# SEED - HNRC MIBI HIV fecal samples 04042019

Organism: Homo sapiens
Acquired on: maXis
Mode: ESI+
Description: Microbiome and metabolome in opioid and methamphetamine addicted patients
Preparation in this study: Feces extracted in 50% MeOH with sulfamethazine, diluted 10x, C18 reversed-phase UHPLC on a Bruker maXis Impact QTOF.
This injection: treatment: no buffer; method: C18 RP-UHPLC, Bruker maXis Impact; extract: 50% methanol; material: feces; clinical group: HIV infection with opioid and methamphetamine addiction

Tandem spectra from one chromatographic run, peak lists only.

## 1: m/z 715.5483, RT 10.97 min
[713.444:100]
[715.550:93]

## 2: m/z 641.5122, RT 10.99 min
[641.511:100]
[361.236:11]
[362.240:2]
[529.391:1]

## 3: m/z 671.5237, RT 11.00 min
[671.523:100]
[669.419:35]
[416.313:2]
[669.568:2]

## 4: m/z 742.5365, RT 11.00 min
[742.537:100]
[460.282:21]
[461.287:8]
[419.252:3]
[701.506:3]
[681.537:2]

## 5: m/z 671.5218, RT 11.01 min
[671.522:100]
[669.419:34]
[416.314:3]
[341.289:2]
[669.563:2]

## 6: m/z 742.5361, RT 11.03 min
[742.534:100]
[460.282:14]
[701.507:13]
[461.284:8]
[740.508:3]
[419.257:3]
[740.175:3]
[702.504:3]
[703.519:2]
[615.495:2]
[689.507:1]
[740.677:1]
[704.524:1]

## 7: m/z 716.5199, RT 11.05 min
[713.444:100]
[716.519:70]
[714.448:50]
[460.279:15]
[713.596:8]
[527.406:5]
[461.282:4]
[714.597:4]

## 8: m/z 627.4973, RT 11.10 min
[625.393:100]
[627.496:92]
[625.543:7]

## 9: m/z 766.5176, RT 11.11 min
[766.519:100]
[702.516:5]
[701.504:3]

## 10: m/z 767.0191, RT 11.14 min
[767.020:100]
[703.520:12]
[704.525:7]

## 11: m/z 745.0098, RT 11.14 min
[745.008:100]
[742.538:40]
[460.280:9]
[701.504:7]
[704.532:4]
[689.504:4]
[461.280:3]
[743.415:3]
[741.505:3]
[669.426:3]

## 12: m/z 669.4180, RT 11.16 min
[669.419:100]
[405.259:1]
[666.945:1]
[541.434:1]
[667.449:1]
[666.566:1]

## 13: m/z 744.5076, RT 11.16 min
[744.508:100]
[742.539:21]
[460.279:6]
[741.505:5]
[615.495:5]
[704.531:5]
[703.525:4]
[705.523:4]
[669.428:3]
[90.979:3]

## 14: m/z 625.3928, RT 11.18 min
[625.394:100]
[622.029:79]
[623.031:17]
[540.007:10]
[477.991:4]
[393.974:4]
[558.019:4]
[413.979:4]

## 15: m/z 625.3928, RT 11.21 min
[625.394:100]
[622.029:97]
[623.032:26]
[540.009:13]
[477.992:6]
[393.973:4]

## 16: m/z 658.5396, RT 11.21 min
[658.540:100]
[294.207:22]
[276.196:12]
[226.954:6]
[158.965:5]
[655.535:5]
[317.196:4]

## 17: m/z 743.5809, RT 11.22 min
[743.581:100]
[741.496:5]
[226.952:4]
[158.967:4]
[449.296:3]

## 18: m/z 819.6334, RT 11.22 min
[819.632:100]
[817.552:48]
[818.057:37]
[226.952:4]
[816.061:3]
[216.922:2]

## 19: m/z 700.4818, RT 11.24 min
[700.481:100]
[226.951:8]
[577.472:3]
[277.219:3]

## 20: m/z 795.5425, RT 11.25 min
[795.541:100]
[793.036:33]
[792.539:30]
[793.534:21]
[794.040:10]
[226.949:9]
[714.447:5]
[216.920:4]
[730.530:3]

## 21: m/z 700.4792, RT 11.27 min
[700.481:100]
[405.263:8]
[158.965:6]
[355.066:6]
[226.953:5]
[421.299:4]
[538.338:4]

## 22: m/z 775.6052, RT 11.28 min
[775.607:100]
[774.029:42]
[773.527:41]
[773.446:3]

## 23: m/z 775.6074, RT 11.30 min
[774.030:100]
[773.528:85]
[775.605:66]
[493.320:4]
[772.028:4]

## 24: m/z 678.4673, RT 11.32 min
[678.469:100]
[226.953:4]

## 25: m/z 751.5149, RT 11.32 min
[751.517:100]
[748.509:38]
[749.012:30]
[749.520:16]
[683.495:9]
[684.513:3]
[325.212:3]
[581.384:2]
[669.420:2]
[685.498:2]
[703.533:2]
[233.188:2]

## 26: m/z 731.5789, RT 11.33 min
[731.580:100]
[729.504:3]
[730.005:3]
[449.289:3]
[729.418:2]
[728.003:1]
[728.590:1]
[728.516:1]
[450.299:1]
[676.607:1]

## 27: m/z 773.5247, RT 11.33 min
[773.529:100]
[770.533:18]
[771.028:18]
[771.523:11]
[713.452:5]
[657.481:4]
[639.526:4]

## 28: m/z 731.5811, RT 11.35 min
[731.580:100]
[729.503:11]
[730.003:10]
[449.289:3]
[729.410:1]
[728.500:1]
[450.299:1]
[728.006:1]
[683.493:1]
[729.588:1]
[665.551:1]

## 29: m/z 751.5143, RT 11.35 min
[751.512:100]
[749.014:18]
[748.511:15]
[683.499:13]
[749.517:8]
[684.500:8]
[685.517:3]
[581.374:3]
[403.258:2]
[325.211:2]
[451.228:2]
[669.437:2]
[559.507:2]
[704.525:2]

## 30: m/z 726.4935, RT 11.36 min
[726.498:100]
[685.431:10]
[669.414:9]
[657.474:7]
[686.433:5]
[449.290:4]

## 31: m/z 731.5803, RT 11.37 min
[731.580:100]
[730.004:93]
[729.503:85]

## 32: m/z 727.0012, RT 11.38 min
[726.998:100]
[669.420:16]
[686.438:13]
[685.441:9]
[670.423:7]
[657.482:6]
[581.359:6]
[625.380:6]
[277.215:6]

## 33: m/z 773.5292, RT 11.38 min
[773.526:100]
[771.041:10]
[770.523:9]
[639.538:8]
[729.546:6]
[771.631:6]
[771.515:5]
[702.601:5]
[770.600:4]

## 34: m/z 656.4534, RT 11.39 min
[656.454:100]
[361.232:13]
[298.274:7]
[654.611:7]
[653.652:6]
[654.389:6]

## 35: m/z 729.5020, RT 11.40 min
[729.502:100]
[726.499:27]
[726.996:19]
[727.501:7]
[669.416:3]
[685.439:3]
[449.291:2]
[625.390:2]
[233.190:2]
[726.591:2]
[327.225:2]
[686.442:2]
[451.231:1]
[581.364:1]

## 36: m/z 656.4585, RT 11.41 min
[656.456:100]
[361.236:39]
[280.265:31]
[262.253:25]
[653.645:23]
[328.238:20]

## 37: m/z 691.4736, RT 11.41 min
[688.557:100]
[691.475:32]
[689.561:31]
[687.556:11]
[405.267:7]
[625.409:6]
[559.516:6]

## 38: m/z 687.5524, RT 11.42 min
[687.555:100]
[405.264:8]
[685.433:6]
[407.270:2]
[685.385:1]
[685.973:1]
[406.266:1]
[685.546:1]

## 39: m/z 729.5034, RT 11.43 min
[729.504:100]
[726.999:19]
[726.496:17]
[727.503:10]
[727.997:5]
[685.443:5]
[686.445:3]
[419.258:3]
[233.187:2]

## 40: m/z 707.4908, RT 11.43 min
[707.489:100]
[704.486:38]
[704.986:28]
[705.486:12]
[639.529:6]
[625.391:5]
[705.985:4]
[165.094:3]
[669.416:2]
[420.257:2]
[581.360:2]
[703.966:2]
[626.403:2]
[537.319:2]

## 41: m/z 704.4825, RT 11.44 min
[704.490:100]
[419.258:47]
[420.257:13]
[625.391:12]
[233.189:11]
[277.218:10]
[581.371:10]
[639.534:9]
[537.354:8]
[371.095:7]

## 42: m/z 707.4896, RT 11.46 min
[707.490:100]
[704.524:16]
[704.485:16]
[704.985:14]
[705.520:6]
[277.219:2]
[703.521:2]
[420.264:2]
[581.364:1]
[537.353:1]
[419.247:1]

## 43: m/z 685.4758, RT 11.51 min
[685.477:100]
[682.472:12]
[682.974:12]
[683.474:8]
[617.517:7]
[618.513:4]
[625.398:4]
[683.969:3]
[581.373:3]
[682.559:3]

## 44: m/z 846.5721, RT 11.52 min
[846.574:100]
[681.540:13]
[682.543:7]

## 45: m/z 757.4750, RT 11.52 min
[757.470:100]
[703.528:12]
[704.534:4]

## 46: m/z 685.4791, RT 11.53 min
[685.474:100]
[682.466:13]
[682.976:13]
[617.508:13]
[618.518:6]
[226.949:6]
[683.463:6]
[625.387:5]
[669.420:4]
[233.193:4]
[537.338:3]
[683.420:3]

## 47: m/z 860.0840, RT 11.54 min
[860.085:100]
[825.071:5]
[226.950:3]
[824.563:3]
[857.614:2]

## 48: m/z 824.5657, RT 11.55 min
[824.562:100]
[822.642:4]
[757.468:4]
[703.530:3]
[713.456:2]
[277.217:2]
[823.028:2]

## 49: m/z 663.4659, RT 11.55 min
[663.461:100]
[660.960:30]
[660.460:13]
[158.965:5]

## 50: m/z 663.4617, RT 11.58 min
[663.462:100]
[660.955:9]
[660.450:6]
[661.465:6]
[158.966:4]
[581.377:3]
[277.217:3]

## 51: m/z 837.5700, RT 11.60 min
[837.571:100]
[669.417:4]
[802.560:4]
[703.518:3]
[803.055:3]
[407.210:3]
[803.553:3]
[233.192:2]
[709.512:2]
[277.212:2]
[757.469:1]

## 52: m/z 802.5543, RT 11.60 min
[802.549:100]
[277.216:2]
[665.556:1]
[639.547:1]
[713.443:1]
[757.477:1]
[669.411:1]
[735.526:1]
[799.034:1]

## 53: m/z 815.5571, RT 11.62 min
[815.555:100]
[669.412:3]
[625.391:2]
[757.471:2]
[713.432:1]
[407.205:1]
[780.536:1]
[781.544:1]
[451.236:1]
[781.037:1]
[147.084:1]
[277.217:1]

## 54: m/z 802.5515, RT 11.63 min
[802.548:100]
[669.416:3]
[233.190:2]
[800.574:2]
[226.951:1]
[757.467:1]

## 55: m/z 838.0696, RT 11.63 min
[838.071:100]
[802.548:5]
[803.046:4]
[669.404:3]
[703.521:3]
[713.454:2]
[803.551:2]
[625.388:2]
[407.210:2]

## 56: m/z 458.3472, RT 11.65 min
[458.346:100]
[90.977:2]
[456.454:2]
[456.264:2]

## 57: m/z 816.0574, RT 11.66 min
[816.059:100]
[780.531:5]
[781.038:3]
[781.541:2]
[802.502:1]
[233.189:1]
[813.566:1]
[669.428:1]
[713.441:1]
[757.461:1]
[226.956:1]
[683.492:1]
[758.479:1]

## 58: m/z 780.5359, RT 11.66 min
[780.537:100]
[713.446:2]
[757.466:2]
[581.369:2]
[233.193:2]
[277.213:1]
[778.050:1]
[670.421:1]
[625.394:1]
[645.487:1]
[714.452:1]
[709.529:1]
[778.563:1]
[779.014:1]

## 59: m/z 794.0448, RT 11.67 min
[794.046:100]
[669.417:2]
[713.446:2]
[757.475:2]
[670.421:1]
[759.031:1]
[758.524:1]
[625.385:1]
[277.219:1]
[735.615:1]
[226.954:1]
[791.057:1]
[791.575:1]

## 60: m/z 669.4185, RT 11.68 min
[669.420:100]
[226.953:2]
[666.579:1]
[158.969:1]
[311.293:1]

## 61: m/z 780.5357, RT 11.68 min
[780.536:100]
[713.448:3]
[757.464:3]
[277.221:2]
[645.493:2]
[646.495:2]
[764.869:1]

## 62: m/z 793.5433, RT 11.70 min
[793.544:100]
[758.522:3]
[669.420:2]
[713.444:2]
[757.472:2]
[625.393:1]
[759.013:1]
[277.217:1]
[759.540:1]
[714.442:1]
[760.023:1]
[451.233:1]
[226.953:1]
[581.373:1]

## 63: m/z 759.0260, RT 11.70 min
[759.026:100]
[757.473:34]
[669.415:3]
[582.370:2]
[625.394:2]
[277.217:2]
[713.444:2]

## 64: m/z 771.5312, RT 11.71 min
[771.531:100]
[669.427:2]
[625.398:2]
[147.080:2]
[626.390:2]
[714.463:1]
[713.436:1]
[736.494:1]
[233.193:1]
[226.955:1]
[164.920:1]
[703.522:1]

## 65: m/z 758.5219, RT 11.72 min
[758.521:100]
[625.389:2]
[669.416:2]
[713.455:1]
[714.440:1]
[581.379:1]
[233.190:1]
[670.421:1]
[537.341:1]
[289.150:1]
[755.513:1]

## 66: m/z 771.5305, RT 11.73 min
[771.531:100]
[736.500:1]
[713.439:1]
[277.216:1]
[625.386:1]
[581.364:1]
[233.195:1]
[669.423:1]
[407.211:1]
[737.010:1]
[769.561:1]
[757.461:1]
[626.399:1]
[495.264:1]

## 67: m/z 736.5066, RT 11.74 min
[736.509:100]
[670.419:3]
[669.417:3]
[226.953:2]
[625.387:2]
[581.373:2]
[277.220:2]
[451.229:2]
[361.232:1]
[734.658:1]

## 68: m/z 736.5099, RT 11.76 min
[736.510:100]
[669.412:2]
[277.220:2]
[581.367:2]
[625.395:2]
[626.403:1]
[670.422:1]
[226.948:1]
[671.426:1]
[713.443:1]
[278.223:1]

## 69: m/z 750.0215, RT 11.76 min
[750.019:100]
[669.424:4]
[746.546:4]
[581.367:2]
[670.414:2]
[277.221:2]
[626.395:1]
[407.204:1]
[226.954:1]
[90.979:1]

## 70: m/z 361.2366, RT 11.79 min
[361.237:100]
[158.966:13]
[249.116:9]
[90.976:8]

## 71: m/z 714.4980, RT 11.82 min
[714.495:100]
[581.367:2]
[156.989:1]
[712.525:1]
[625.395:1]
[712.427:1]
[90.979:1]
[626.391:1]
[131.070:1]
[277.219:1]

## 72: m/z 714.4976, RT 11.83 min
[714.496:100]
[581.368:2]
[669.417:1]
[233.189:1]
[277.219:1]
[626.392:1]
[625.384:1]
[407.198:1]
[165.091:1]
[147.083:1]
[537.343:1]
[363.176:1]
[670.423:1]

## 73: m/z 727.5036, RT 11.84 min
[727.505:100]
[685.438:3]
[581.370:3]
[625.392:3]
[226.952:2]
[582.375:1]
[626.399:1]
[669.433:1]
[671.422:1]
[147.085:1]
[233.193:1]
[451.236:1]
[211.135:1]
[686.421:1]

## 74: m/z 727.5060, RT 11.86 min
[727.505:100]
[581.366:3]
[685.431:2]
[625.388:2]
[669.421:1]
[725.528:1]
[537.341:1]
[670.424:1]
[582.362:1]
[277.215:1]
[233.192:1]
[451.235:1]
[713.450:1]
[686.442:1]

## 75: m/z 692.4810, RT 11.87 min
[692.485:100]
[625.390:4]
[581.372:2]
[158.964:2]
[216.923:2]
[626.395:2]
[226.952:2]

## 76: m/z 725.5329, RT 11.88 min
[581.367:100]
[669.419:77]
[537.337:63]
[233.191:62]
[626.397:60]
[685.442:58]
[692.489:50]
[686.445:48]
[625.395:46]
[692.999:46]
[277.218:45]
[493.309:40]
[670.424:37]
[713.441:35]

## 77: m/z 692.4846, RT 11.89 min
[692.484:100]
[625.389:3]
[581.371:2]
[537.338:2]
[626.401:1]
[689.522:1]
[277.219:1]
[493.321:1]
[216.927:1]
[226.952:1]

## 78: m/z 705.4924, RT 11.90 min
[705.492:100]
[625.396:3]
[537.331:2]
[581.373:2]
[226.957:1]
[89.061:1]
[200.958:1]

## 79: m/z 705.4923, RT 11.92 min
[705.491:100]
[625.396:3]
[581.369:2]
[626.389:2]
[233.192:1]
[226.952:1]
[538.359:1]
[277.216:1]
[582.380:1]
[669.409:1]
[451.229:1]
[703.516:1]
[403.264:1]
[493.314:1]

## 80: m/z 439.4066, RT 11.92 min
[439.405:100]
[187.125:34]
[437.193:9]

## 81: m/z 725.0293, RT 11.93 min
[692.993:100]
[685.441:89]
[226.954:75]
[403.262:70]
[659.505:67]
[301.214:61]
[216.924:59]
[669.419:59]
[686.436:55]
[449.275:54]
[692.479:40]
[581.374:36]
[625.413:31]
[277.228:31]

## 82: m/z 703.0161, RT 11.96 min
[625.395:100]
[626.395:88]
[669.413:80]
[537.339:65]
[226.952:42]
[581.358:34]
[158.966:34]
[493.310:33]
[451.230:32]
[582.366:29]
[233.192:26]
[277.215:26]
[538.343:25]
[449.284:24]

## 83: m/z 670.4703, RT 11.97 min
[670.468:100]
[226.953:5]
[537.339:4]
[158.966:2]
[216.926:2]
[667.404:2]
[581.363:2]
[650.622:2]
[625.385:2]

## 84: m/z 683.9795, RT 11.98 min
[683.980:100]
[625.388:4]
[226.951:4]
[158.966:3]
[581.379:3]

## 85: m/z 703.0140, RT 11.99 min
[670.464:100]
[158.963:96]
[226.949:83]
[537.341:74]
[669.418:72]
[277.212:67]
[625.390:56]
[699.972:52]
[216.924:51]
[581.364:46]
[449.286:41]
[494.323:39]

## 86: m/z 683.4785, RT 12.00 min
[683.479:100]
[581.369:2]
[327.226:2]
[216.928:2]
[158.964:2]
[625.393:2]
[537.340:1]
[226.952:1]
